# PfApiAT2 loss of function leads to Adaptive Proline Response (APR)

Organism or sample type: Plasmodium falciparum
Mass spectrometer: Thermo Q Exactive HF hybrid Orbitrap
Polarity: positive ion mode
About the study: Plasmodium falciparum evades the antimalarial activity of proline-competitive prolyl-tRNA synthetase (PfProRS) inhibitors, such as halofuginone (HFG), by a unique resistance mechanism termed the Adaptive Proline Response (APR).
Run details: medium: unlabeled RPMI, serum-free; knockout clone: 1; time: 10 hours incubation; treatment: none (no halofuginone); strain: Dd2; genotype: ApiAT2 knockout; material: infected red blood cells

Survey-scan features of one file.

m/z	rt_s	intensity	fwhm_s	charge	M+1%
661.155	109	3.7e5	3	3	138
135.080	109	3.7e5	4	-	-
119.086	109	3.6e5	6	-	-
376.219	109	3.6e5	2	-	-
381.315	109	3.5e5	5	-	-
460.363	109	3.5e5	4	-	-
81.070	109	3.4e5	3	-	-
357.299	109	3.0e5	9	-	-
427.357	109	2.9e5	3	-	-
490.410	109	8.0e5	4	1	50
476.336	109	3.5e5	3	-	-
462.202	110	1.6e6	4	1	30
620.363	110	9.1e5	3	1	34
409.331	110	7.7e5	3	1	22
625.318	110	7.2e5	3	1	39
495.366	110	5.4e5	4	-	-
291.101	110	5.3e5	4	-	-
658.467	110	3.8e5	3	-	-
411.310	110	4.3e5	5	-	-
417.336	110	2.3e6	3	1	28
632.451	110	1.0e6	3	1	35
606.348	110	5.4e5	2	1	27
387.325	110	4.6e5	3	-	-
372.185	110	4.2e5	2	2	54
435.346	110	3.6e5	4	1	34
457.329	111	7.3e5	3	1	38
522.238	111	5.3e5	3	1	30
743.364	111	4.2e5	4	1	49
611.302	111	4.2e5	3	-	-
449.148	111	1.9e6	3	1	22
277.128	111	1.1e6	4	1	14
279.112	111	8.3e5	5	1	22
203.091	111	7.1e5	4	-	-
157.049	111	4.8e5	4	-	-
674.643	111	4.0e5	2	1	44
550.270	111	4.0e5	3	-	-
446.311	111	3.9e5	6	1	31
418.176	111	3.5e5	4	-	-
672.628	111	4.4e5	3	1	45
423.235	111	3.3e5	3	-	-
